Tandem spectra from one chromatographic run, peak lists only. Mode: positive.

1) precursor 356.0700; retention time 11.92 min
peak 267.951 999;
peak 266.938 822;
peak 338.178 575;
peak 337.176 460;
peak 299.110 244;
peak 339.145 202;
peak 319.203 187;
peak 320.183 162;
peak 285.005 138;
peak 285.999 136;
peak 300.100 124;
peak 103.095 106;
peak 340.104 92;
peak 310.195 82;
peak 326.026 59;
peak 175.068 55;
peak 268.850 50;
peak 104.109 45;
peak 328.219 45;
peak 273.146 43;
peak 176.039 43;
peak 295.243 41;
peak 269.930 40;
peak 327.203 39;
peak 312.234 36;
peak 307.118 35;
peak 309.151 33;
peak 177.154 32;
peak 314.198 32;
peak 282.206 31;
peak 281.218 30;
peak 223.159 30;
peak 311.216 27;
peak 296.235 25;
peak 203.132 25;
peak 256.170 22

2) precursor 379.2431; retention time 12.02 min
peak 279.091 999;
peak 361.201 310;
peak 259.114 114;
peak 349.178 76;
peak 323.090 48;
peak 261.103 26;
peak 279.998 22;
peak 362.151 20;
peak 347.152 18;
peak 351.157 18;
peak 333.185 16;
peak 237.116 15;
peak 343.138 14;
peak 319.221 11;
peak 360.223 10

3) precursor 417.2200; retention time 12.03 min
peak 119.044 999;
peak 120.042 731;
peak 297.089 332;
peak 399.202 282;
peak 121.029 186;
peak 296.073 170;
peak 279.058 102;
peak 126.995 73;
peak 400.190 73;
peak 361.131 67;
peak 132.980 66;
peak 400.960 59;
peak 295.037 51;
peak 278.058 46;
peak 127.960 42;
peak 281.088 41;
peak 134.059 38;
peak 91.069 36;
peak 371.190 28;
peak 288.333 27;
peak 277.068 26;
peak 381.258 26;
peak 329.059 26;
peak 247.065 26;
peak 280.083 26;
peak 347.254 25;
peak 129.047 25;
peak 248.023 22;
peak 389.199 22;
peak 92.109 22;
peak 249.115 22;
peak 315.215 21;
peak 151.016 20;
peak 343.158 20;
peak 357.208 19;
peak 134.997 19

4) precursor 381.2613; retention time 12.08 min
peak 363.197 999;
peak 185.055 696;
peak 364.199 246;
peak 280.091 230;
peak 335.204 228;
peak 325.142 200;
peak 345.292 158;
peak 279.102 124;
peak 281.064 122;
peak 307.146 108;
peak 353.186 107;
peak 261.123 89;
peak 349.202 87;
peak 321.139 80;
peak 339.157 66;
peak 346.285 58;
peak 362.307 54;
peak 231.170 42;
peak 351.191 40;
peak 337.235 40;
peak 295.199 37;
peak 247.042 35;
peak 267.102 34;
peak 255.213 34;
peak 293.315 33;
peak 311.149 32;
peak 245.214 32;
peak 265.194 32;
peak 327.276 29;
peak 319.193 28;
peak 283.101 28;
peak 263.088 27;
peak 299.134 26;
peak 233.186 25;
peak 275.224 24;
peak 157.142 24

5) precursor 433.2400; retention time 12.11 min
peak 119.005 999;
peak 283.089 710;
peak 253.066 629;
peak 299.107 219;
peak 416.194 204;
peak 415.236 143;
peak 320.855 99;
peak 322.881 70;
peak 315.094 46;
peak 363.127 40;
peak 377.140 40;
peak 223.085 38;
peak 387.227 30;
peak 209.000 29;
peak 414.426 27;
peak 313.054 27;
peak 265.195 26;
peak 398.261 26;
peak 397.183 25;
peak 235.152 22;
peak 253.966 20;
peak 146.967 18;
peak 135.071 17;
peak 117.039 17;
peak 173.054 17;
peak 388.290 16;
peak 239.181 16;
peak 295.142 16;
peak 164.999 16;
peak 318.993 16;
peak 148.974 15;
peak 362.356 15;
peak 177.083 14;
peak 405.224 14;
peak 91.050 14;
peak 266.223 13

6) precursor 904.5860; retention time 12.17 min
peak 904.585 999;
peak 886.514 453;
peak 887.502 167;
peak 817.513 141;
peak 719.610 95;
peak 793.546 78;
peak 869.056 73;
peak 859.204 64;
peak 644.656 60;
peak 799.578 59;
peak 298.915 57;
peak 687.615 54;
peak 824.245 54;
peak 763.490 51;
peak 768.448 50;
peak 830.236 46;
peak 819.259 46;
peak 881.946 43;
peak 823.535 43;
peak 705.748 40;
peak 874.801 38;
peak 858.422 37;
peak 861.303 37;
peak 593.215 37;
peak 617.505 37;
peak 726.242 36;
peak 818.355 36;
peak 898.169 35;
peak 676.363 35;
peak 822.066 34;
peak 546.533 34;
peak 592.423 34;
peak 667.230 34;
peak 669.155 34;
peak 718.619 34;
peak 711.527 33

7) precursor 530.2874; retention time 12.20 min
peak 135.041 999;
peak 419.196 830;
peak 513.302 112;
peak 512.344 49;
peak 363.241 33;
peak 419.812 33;
peak 457.210 25;
peak 277.118 23;
peak 233.064 16;
peak 508.813 15;
peak 511.275 11;
peak 389.253 11

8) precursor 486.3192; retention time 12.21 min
peak 469.224 999;
peak 397.181 497;
peak 468.217 410;
peak 440.169 292;
peak 412.193 167;
peak 396.269 137;
peak 451.301 99;
peak 431.103 90;
peak 450.275 88;
peak 339.214 75;
peak 395.194 63;
peak 399.164 59;
peak 477.239 57;
peak 428.070 51;
peak 329.020 49;
peak 458.205 46;
peak 374.388 45;
peak 375.164 43;
peak 227.163 40;
peak 477.853 40;
peak 430.079 37;
peak 225.171 37;
peak 442.245 34;
peak 410.223 33;
peak 413.231 33;
peak 387.903 32;
peak 444.336 32;
peak 426.287 30;
peak 411.206 30;
peak 441.417 28;
peak 423.305 25;
peak 437.292 24;
peak 365.080 23;
peak 464.969 22;
peak 398.101 22;
peak 385.292 22

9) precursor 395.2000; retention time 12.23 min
peak 225.030 999;
peak 377.179 432;
peak 155.019 215;
peak 261.036 135;
peak 321.145 123;
peak 349.266 110;
peak 245.065 100;
peak 133.067 79;
peak 359.162 75;
peak 339.150 74;
peak 199.052 61;
peak 378.227 51;
peak 367.260 51;
peak 363.230 51;
peak 335.097 49;
peak 119.020 39;
peak 255.139 37;
peak 353.188 32;
peak 323.134 32;
peak 221.107 26;
peak 351.199 25;
peak 225.925 24;
peak 215.041 23;
peak 235.087 23;
peak 293.145 22;
peak 325.078 21;
peak 153.061 20;
peak 227.085 19;
peak 265.123 19;
peak 243.195 19;
peak 277.173 19;
peak 360.123 18;
peak 171.092 17;
peak 311.202 17;
peak 337.054 16;
peak 169.151 16

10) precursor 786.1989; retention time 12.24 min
peak 193.048 999;
peak 184.072 355;
peak 769.171 213;
peak 149.022 103;
peak 385.090 43;
peak 185.076 25;
peak 207.997 19;
peak 237.074 13

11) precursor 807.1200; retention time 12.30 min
peak 184.072 999;
peak 790.089 881;
peak 633.095 384;
peak 233.025 220;
peak 569.134 211;
peak 726.127 171;
peak 185.059 89;
peak 234.028 64;
peak 632.090 63;
peak 682.070 56;
peak 709.120 43;
peak 197.071 43;
peak 505.170 36;
peak 185.076 31;
peak 244.089 27;
peak 186.063 27;
peak 141.071 25;
peak 618.119 25;
peak 217.033 24;
peak 797.215 21;
peak 277.084 20;
peak 261.090 20;
peak 297.676 20;
peak 472.930 19;
peak 404.898 19;
peak 770.740 18;
peak 559.199 17;
peak 139.160 15

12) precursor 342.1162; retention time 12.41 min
peak 133.017 999;
peak 151.019 717;
peak 248.030 463;
peak 324.148 348;
peak 266.054 318;
peak 98.022 305;
peak 323.154 251;
peak 193.040 214;
peak 235.067 187;
peak 178.011 174;
peak 202.050 109;
peak 265.149 108;
peak 325.120 72;
peak 116.000 69;
peak 219.028 63;
peak 141.027 57;
peak 285.156 56;
peak 173.980 52;
peak 97.093 51;
peak 281.141 48;
peak 150.045 48;
peak 296.141 46;
peak 127.997 45;
peak 91.072 42;
peak 110.016 41;
peak 237.070 41;
peak 243.147 35;
peak 236.078 35;
peak 129.076 33;
peak 249.117 32;
peak 286.192 30;
peak 295.107 29;
peak 271.095 29;
peak 151.824 28;
peak 267.170 26;
peak 146.010 25

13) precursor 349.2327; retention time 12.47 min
peak 279.091 999;
peak 249.050 618;
peak 331.170 173;
peak 321.163 62;
peak 319.239 53;
peak 261.109 27;
peak 221.122 20;
peak 179.036 12;
peak 297.105 11

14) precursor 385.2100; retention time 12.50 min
peak 349.232 999;
peak 385.209 259;
peak 249.144 224;
peak 285.121 220;
peak 279.155 118;
peak 331.222 50;
peak 221.150 23;
peak 119.085 22;
peak 297.165 21;
peak 261.144 20;
peak 321.239 15;
peak 179.067 15;
peak 319.223 13

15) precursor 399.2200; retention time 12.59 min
peak 381.188 999;
peak 119.046 972;
peak 363.190 514;
peak 299.112 445;
peak 249.104 433;
peak 237.123 379;
peak 253.105 366;
peak 279.076 230;
peak 175.002 212;
peak 215.065 191;
peak 120.038 155;
peak 329.098 152;
peak 221.100 119;
peak 343.096 117;
peak 315.131 101;
peak 369.208 97;
peak 327.152 92;
peak 353.155 76;
peak 297.115 76;
peak 371.158 74;
peak 187.068 65;
peak 228.977 62;
peak 199.038 61;
peak 382.138 60;
peak 311.115 57;
peak 367.165 57;
peak 263.176 54;
peak 129.024 53;
peak 133.044 52;
peak 248.074 50;
peak 159.098 50;
peak 197.066 50;
peak 242.995 47;
peak 247.095 46;
peak 121.043 45;
peak 245.116 44

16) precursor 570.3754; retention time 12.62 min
peak 553.387 999;
peak 552.351 653;
peak 326.253 540;
peak 325.157 444;
peak 286.089 438;
peak 385.365 263;
peak 285.143 226;
peak 507.194 226;
peak 135.061 220;
peak 535.197 210;
peak 514.368 134;
peak 562.980 124;
peak 328.300 115;
peak 561.376 109;
peak 502.320 108;
peak 429.330 101;
peak 548.127 85;
peak 281.230 84;
peak 136.127 77;
peak 333.270 75;
peak 496.349 74;
peak 293.341 73;
peak 209.071 72;
peak 167.013 70;
peak 383.197 69;
peak 327.100 67;
peak 441.027 65;
peak 371.116 61;
peak 494.513 60;
peak 512.850 60;
peak 421.461 59;
peak 391.277 56;
peak 411.254 55;
peak 516.291 53;
peak 300.173 52;
peak 363.162 51

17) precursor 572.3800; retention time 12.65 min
peak 555.372 999;
peak 554.289 230;
peak 512.345 140;
peak 387.274 81;
peak 537.378 55;
peak 542.347 48;
peak 383.253 47;
peak 431.257 34;
peak 563.983 32;
peak 516.246 30;
peak 517.260 27;
peak 536.405 25;
peak 415.269 23;
peak 526.301 21;
peak 528.337 20;
peak 563.082 20;
peak 327.159 19;
peak 434.248 18;
peak 481.278 18;
peak 286.174 15;
peak 556.357 14;
peak 436.212 14;
peak 503.306 13;
peak 509.335 13;
peak 287.039 13;
peak 499.197 13;
peak 527.424 13;
peak 273.264 13;
peak 511.247 13;
peak 544.314 13;
peak 411.196 12;
peak 397.270 12;
peak 524.275 12;
peak 552.180 11

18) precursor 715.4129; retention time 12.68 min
peak 319.171 999;
peak 698.315 296;
peak 221.078 155;
peak 697.324 150;
peak 249.079 111;
peak 680.361 75;
peak 659.300 21;
peak 669.307 21;
peak 685.286 20;
peak 617.463 16;
peak 706.098 12;
peak 655.272 12;
peak 687.412 12;
peak 679.246 11;
peak 656.280 11;
peak 574.530 11

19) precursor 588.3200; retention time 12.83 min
peak 135.080 999;
peak 136.083 545;
peak 326.181 159;
peak 286.151 150;
peak 327.185 126;
peak 133.064 122;
peak 285.147 107;
peak 173.095 102;
peak 287.153 91;
peak 325.178 83;
peak 137.086 74;
peak 571.297 60;
peak 107.048 57;
peak 174.099 53;
peak 134.068 45;
peak 191.106 29;
peak 108.052 24;
peak 147.079 16;
peak 421.224 15;
peak 530.859 15;
peak 192.109 14;
peak 543.103 14;
peak 402.712 13;
peak 175.032 13;
peak 334.983 13;
peak 220.845 11

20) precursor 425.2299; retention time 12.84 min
peak 119.058 999;
peak 215.066 206;
peak 291.137 196;
peak 275.131 195;
peak 133.021 121;
peak 161.081 106;
peak 187.064 70;
peak 141.035 66;
peak 233.084 57;
peak 151.028 50;
peak 408.327 48;
peak 407.260 37;
peak 171.078 34;
peak 91.043 31;
peak 365.155 30;
peak 277.071 27;
peak 203.058 23;
peak 383.138 22;
peak 159.048 21;
peak 197.033 21;
peak 117.060 20;
peak 157.039 20;
peak 249.077 20;
peak 390.344 18;
peak 173.043 18;
peak 416.858 18;
peak 247.056 16;
peak 416.234 15;
peak 99.075 14;
peak 169.058 12;
peak 205.026 11;
peak 231.138 11

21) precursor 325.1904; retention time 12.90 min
peak 269.115 999;
peak 135.051 445;
peak 307.182 178;
peak 173.068 60;
peak 293.134 30;
peak 283.206 24;
peak 281.148 19;
peak 279.144 18;
peak 289.157 17;
peak 306.236 17;
peak 297.223 16;
peak 191.099 14;
peak 251.187 13;
peak 308.193 12;
peak 265.222 11

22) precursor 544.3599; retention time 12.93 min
peak 526.277 999;
peak 527.271 709;
peak 514.296 668;
peak 496.291 381;
peak 403.232 131;
peak 509.284 120;
peak 471.334 77;
peak 501.319 75;
peak 184.074 73;
peak 285.065 64;
peak 535.615 58;
peak 508.309 45;
peak 498.283 44;
peak 484.358 33;
peak 513.108 32;
peak 488.157 29;
peak 528.237 22;
peak 425.272 21;
peak 500.392 21;
peak 491.123 21;
peak 536.450 20;
peak 264.129 20;
peak 495.327 20;
peak 483.299 19;
peak 529.346 19;
peak 497.247 18;
peak 243.065 18;
peak 481.510 18;
peak 244.114 18;
peak 439.225 17;
peak 499.208 15;
peak 383.420 15;
peak 433.199 15;
peak 521.701 14;
peak 458.667 14;
peak 451.137 14

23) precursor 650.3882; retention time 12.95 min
peak 615.314 999;
peak 633.355 351;
peak 632.326 156;
peak 270.974 105;
peak 573.268 96;
peak 577.205 59;
peak 156.977 52;
peak 465.331 44;
peak 614.234 43;
peak 559.304 26;
peak 459.256 23;
peak 620.436 21;
peak 604.465 18;
peak 634.263 16;
peak 623.315 16;
peak 589.391 14;
peak 594.435 14;
peak 641.250 13;
peak 607.444 13;
peak 345.107 12;
peak 552.410 12;
peak 631.505 12;
peak 605.370 12;
peak 592.381 12;
peak 385.135 12;
peak 590.431 11;
peak 451.387 11;
peak 606.344 11

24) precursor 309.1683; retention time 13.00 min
peak 291.147 999;
peak 267.067 460;
peak 253.095 421;
peak 249.089 413;
peak 277.128 270;
peak 281.134 140;
peak 221.057 126;
peak 263.135 111;
peak 273.244 93;
peak 207.103 67;
peak 133.051 66;
peak 177.132 49;
peak 151.103 44;
peak 292.186 42;
peak 265.161 41;
peak 225.142 40;
peak 233.210 39;
peak 135.010 37;
peak 235.103 35;
peak 241.146 32;
peak 227.187 28;
peak 250.938 28;
peak 239.151 26;
peak 175.125 26;
peak 183.055 25;
peak 109.122 24;
peak 141.074 23;
peak 217.147 23;
peak 247.243 22;
peak 209.168 21;
peak 165.147 21;
peak 115.027 21;
peak 231.204 21;
peak 211.039 20;
peak 203.090 20;
peak 223.129 20

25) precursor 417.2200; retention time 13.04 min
peak 119.030 999;
peak 120.043 686;
peak 399.207 433;
peak 297.067 331;
peak 121.051 230;
peak 398.246 206;
peak 296.090 169;
peak 361.148 153;
peak 400.243 109;
peak 279.059 85;
peak 126.941 75;
peak 400.953 64;
peak 371.271 63;
peak 381.186 55;
peak 133.072 51;
peak 295.107 46;
peak 278.054 46;
peak 281.088 40;
peak 385.257 40;
peak 127.966 39;
peak 315.219 36;
peak 288.213 34;
peak 91.035 31;
peak 249.097 30;
peak 277.051 29;
peak 347.244 28;
peak 133.970 28;
peak 260.111 28;
peak 259.122 28;
peak 389.225 28;
peak 375.231 27;
peak 343.270 26;
peak 165.015 26;
peak 280.141 25;
peak 357.218 25;
peak 247.130 23

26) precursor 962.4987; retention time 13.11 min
peak 777.421 999;
peak 493.246 812;
peak 945.434 365;
peak 209.105 61;
peak 944.534 51;
peak 737.445 29;
peak 494.118 22;
peak 900.418 11;
peak 595.264 11

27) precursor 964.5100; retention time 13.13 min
peak 779.394 999;
peak 947.459 599;
peak 494.268 508;
peak 778.449 442;
peak 493.289 326;
peak 495.320 321;
peak 964.513 266;
peak 946.438 214;
peak 929.573 157;
peak 209.081 58;
peak 777.594 57;
peak 920.621 53;
peak 911.345 52;
peak 908.382 50;
peak 815.563 48;
peak 906.482 47;
peak 900.051 39;
peak 608.972 36;
peak 739.424 32;
peak 928.414 30;
peak 210.086 28;
peak 828.523 27;
peak 550.339 27;
peak 871.627 26;
peak 932.453 26;
peak 884.499 23;
peak 934.565 23;
peak 287.012 22;
peak 622.232 21;
peak 858.460 21;
peak 790.409 21;
peak 672.411 20;
peak 930.445 20;
peak 679.131 20;
peak 220.097 20;
peak 886.673 18

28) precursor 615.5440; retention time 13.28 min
peak 479.234 999;
peak 598.289 429;
peak 312.254 421;
peak 433.342 246;
peak 597.323 207;
peak 480.246 155;
peak 286.248 139;
peak 304.252 114;
peak 356.250 105;
peak 330.245 105;
peak 585.166 96;
peak 555.414 87;
peak 256.242 74;
peak 313.230 70;
peak 571.458 60;
peak 311.247 56

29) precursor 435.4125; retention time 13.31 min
peak 379.126 999;
peak 417.213 398;
peak 132.074 270;
peak 403.135 157;
peak 418.227 141;
peak 304.287 124;
peak 158.953 118;
peak 322.885 84;
peak 317.091 71;
peak 399.218 66;
peak 270.217 66;
peak 239.074 57;
peak 320.891 39;
peak 375.223 39;
peak 389.312 37;
peak 407.254 34;
peak 427.052 34;
peak 380.170 33;
peak 355.288 33;
peak 365.187 33;
peak 426.244 29;
peak 393.258 28;
peak 404.164 27;
peak 372.348 26;
peak 391.336 26;
peak 400.250 22;
peak 285.257 22;
peak 301.224 22;
peak 324.948 21;
peak 279.105 21;
peak 361.152 21;
peak 197.067 20;
peak 347.234 19;
peak 329.257 18;
peak 315.134 17;
peak 281.151 17

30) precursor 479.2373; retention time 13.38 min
peak 461.179 999;
peak 462.136 240;
peak 405.132 220;
peak 423.183 195;
peak 433.164 187;
peak 212.999 159;
peak 443.231 128;
peak 470.838 106;
peak 462.966 91;
peak 419.318 88;
peak 470.232 79;
peak 409.162 71;
peak 451.158 54;
peak 435.205 54;
peak 381.171 50;
peak 283.139 48;
peak 285.188 47;
peak 449.473 46;
peak 379.266 44;
peak 377.281 41;
peak 447.302 41;
peak 343.228 41;
peak 365.267 41;
peak 194.891 41;
peak 361.112 38;
peak 385.213 37;
peak 228.112 36;
peak 391.280 36;
peak 279.146 33;
peak 441.347 32;
peak 459.973 32;
peak 227.161 31;
peak 402.811 31;
peak 329.232 30;
peak 338.332 28;
peak 434.515 28

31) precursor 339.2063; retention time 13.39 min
peak 283.130 999;
peak 295.150 212;
peak 321.185 208;
peak 239.088 144;
peak 277.140 104;
peak 303.211 66;
peak 269.107 60;
peak 279.138 57;
peak 265.129 40;
peak 253.087 31;
peak 320.182 29;
peak 293.158 19;
peak 227.030 17;
peak 322.239 16;
peak 311.150 16;
peak 247.202 14;
peak 221.062 13;
peak 297.144 13;
peak 282.327 12;
peak 296.103 10

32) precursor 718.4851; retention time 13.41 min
peak 184.016 999;
peak 577.531 754;
peak 701.471 247;
peak 700.387 143;
peak 709.812 69;
peak 683.364 36;
peak 674.394 34;
peak 673.775 28;
peak 710.455 25;
peak 610.082 25;
peak 418.145 21;
peak 184.999 20;
peak 533.370 20;
peak 672.390 17;
peak 576.853 17;
peak 658.499 16;
peak 589.223 16;
peak 682.430 13;
peak 478.384 13;
peak 675.333 12;
peak 573.931 12;
peak 601.287 12;
peak 401.251 12;
peak 688.492 11;
peak 519.350 11;
peak 692.910 11;
peak 437.213 11;
peak 645.328 10;
peak 509.911 10;
peak 637.342 10

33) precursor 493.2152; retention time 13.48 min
peak 471.797 999;
peak 475.279 816;
peak 476.162 787;
peak 430.729 299;
peak 477.008 278;
peak 325.130 260;
peak 184.047 231;
peak 209.067 222;
peak 134.998 185;
peak 239.110 179;
peak 437.202 173;
peak 457.266 142;
peak 484.458 128;
peak 357.127 115;
peak 327.170 112;
peak 474.426 109;
peak 240.090 99;
peak 419.183 90;
peak 447.328 87;
peak 433.324 86;
peak 184.981 84;
peak 465.277 71;
peak 458.263 65;
peak 423.270 53;
peak 408.809 48;
peak 449.200 46;
peak 159.185 46;
peak 330.955 42;
peak 436.304 41;
peak 375.002 40;
peak 405.200 38;
peak 381.189 37;
peak 339.246 34;
peak 285.238 34;
peak 195.167 33;
peak 107.013 32

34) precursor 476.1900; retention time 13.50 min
peak 371.208 999;
peak 459.242 752;
peak 458.160 505;
peak 420.192 454;
peak 353.177 394;
peak 367.172 313;
peak 476.192 218;
peak 419.241 120;
peak 430.322 106;
peak 119.023 97;
peak 342.051 91;
peak 441.331 88;
peak 417.236 86;
peak 438.272 83;
peak 405.061 80;
peak 467.295 72;
peak 339.317 65;
peak 340.322 57;
peak 406.283 52;
peak 335.250 50;
peak 416.218 50;
peak 251.151 47;
peak 440.303 47;
peak 403.289 44;
peak 356.268 39;
peak 402.269 36;
peak 279.102 34;
peak 394.293 34;
peak 413.302 33;
peak 467.957 32;
peak 304.322 30;
peak 423.372 29;
peak 326.181 28;
peak 364.268 28;
peak 448.309 27;
peak 460.989 27

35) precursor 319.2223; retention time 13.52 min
peak 249.120 999;
peak 301.133 224;
peak 221.136 190;
peak 291.166 98;
peak 263.098 69;
peak 273.160 30;
peak 151.070 17;
peak 237.113 16;
peak 283.131 13;
peak 207.004 12;
peak 225.056 11;
peak 277.160 11

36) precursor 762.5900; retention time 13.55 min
peak 183.980 999;
peak 577.518 898;
peak 184.977 291;
peak 745.407 116;
peak 185.997 114;
peak 744.455 68;
peak 719.371 49;
peak 621.486 39;
peak 727.337 31;
peak 378.214 27;
peak 466.974 17;
peak 686.182 16;
peak 706.037 14;
peak 579.327 14;
peak 608.548 13;
peak 563.446 12;
peak 732.387 12;
peak 385.266 12;
peak 603.586 12;
peak 498.335 11;
peak 627.170 11;
peak 733.322 11;
peak 502.333 11;
peak 580.480 11;
peak 703.589 10

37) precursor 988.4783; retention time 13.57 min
peak 971.679 999;
peak 928.640 832;
peak 519.220 477;
peak 803.397 383;
peak 493.276 375;
peak 927.705 92;
peak 970.498 87;
peak 737.335 72;
peak 235.090 46;
peak 777.247 35;
peak 926.631 29;
peak 895.576 26;
peak 884.592 26;
peak 911.691 24;
peak 569.345 22;
peak 953.653 21;
peak 944.553 19;
peak 903.411 18;
peak 942.453 15;
peak 781.607 14;
peak 969.544 14;
peak 845.707 12;
peak 398.347 12;
peak 260.117 11;
peak 751.448 11;
peak 494.216 11;
peak 354.177 11

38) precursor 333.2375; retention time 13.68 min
peak 315.180 999;
peak 263.139 512;
peak 303.186 281;
peak 233.123 195;
peak 277.119 157;
peak 314.199 119;
peak 245.100 98;
peak 291.115 96;
peak 287.251 94;
peak 305.157 86;
peak 297.182 79;
peak 316.098 67;
peak 259.136 61;
peak 301.137 57;
peak 273.173 55;
peak 249.222 47;
peak 151.091 38;
peak 221.137 37;
peak 235.144 36;
peak 251.153 35;
peak 271.238 34;
peak 247.110 33;
peak 275.234 28;
peak 289.192 26;
peak 270.270 25;
peak 219.185 25;
peak 163.144 24;
peak 193.178 23;
peak 276.200 21;
peak 239.091 20;
peak 207.066 19;
peak 177.204 19;
peak 304.018 19;
peak 191.174 19;
peak 269.276 18;
peak 149.064 16

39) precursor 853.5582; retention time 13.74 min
peak 133.085 999;
peak 291.230 665;
peak 247.204 431;
peak 177.111 200;
peak 131.069 152;
peak 165.090 127;
peak 121.064 125;
peak 147.080 92;
peak 175.095 77;
peak 273.221 68;
peak 163.111 57;
peak 191.106 53;
peak 149.094 53;
peak 209.116 52;
peak 289.252 48;
peak 211.132 43;
peak 193.121 35;
peak 317.241 31;
peak 117.090 30;
peak 335.258 29;
peak 175.110 28;
peak 245.190 27;
peak 132.064 25;
peak 802.136 24;
peak 235.131 23;
peak 167.106 22;
peak 616.282 21;
peak 162.816 20;
peak 438.388 19;
peak 215.041 18;
peak 413.718 18;
peak 120.159 16;
peak 114.891 16;
peak 137.175 16;
peak 94.871 16

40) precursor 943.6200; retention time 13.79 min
peak 133.085 999;
peak 247.204 426;
peak 291.230 371;
peak 292.234 320;
peak 248.206 189;
peak 134.088 157;
peak 147.080 155;
peak 121.064 140;
peak 131.069 129;
peak 177.112 120;
peak 90.062 90;
peak 163.112 80;
peak 165.090 78;
peak 117.091 74;
peak 175.095 72;
peak 191.107 61;
peak 149.094 55;
peak 193.121 54;
peak 248.017 46;
peak 103.038 43;
peak 210.761 42;
peak 299.701 40;
peak 221.152 40;
peak 724.288 39;
peak 844.918 38;
peak 501.563 37

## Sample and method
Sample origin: Homo sapiens
Instrument: LTQ Orbitrap Velos
Preparation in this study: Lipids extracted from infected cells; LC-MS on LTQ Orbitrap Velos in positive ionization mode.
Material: cells
Method: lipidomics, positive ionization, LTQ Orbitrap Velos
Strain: 2B4
Dose: MOI 5
Treatment: mock infection
Time: 36 h post-infection
Data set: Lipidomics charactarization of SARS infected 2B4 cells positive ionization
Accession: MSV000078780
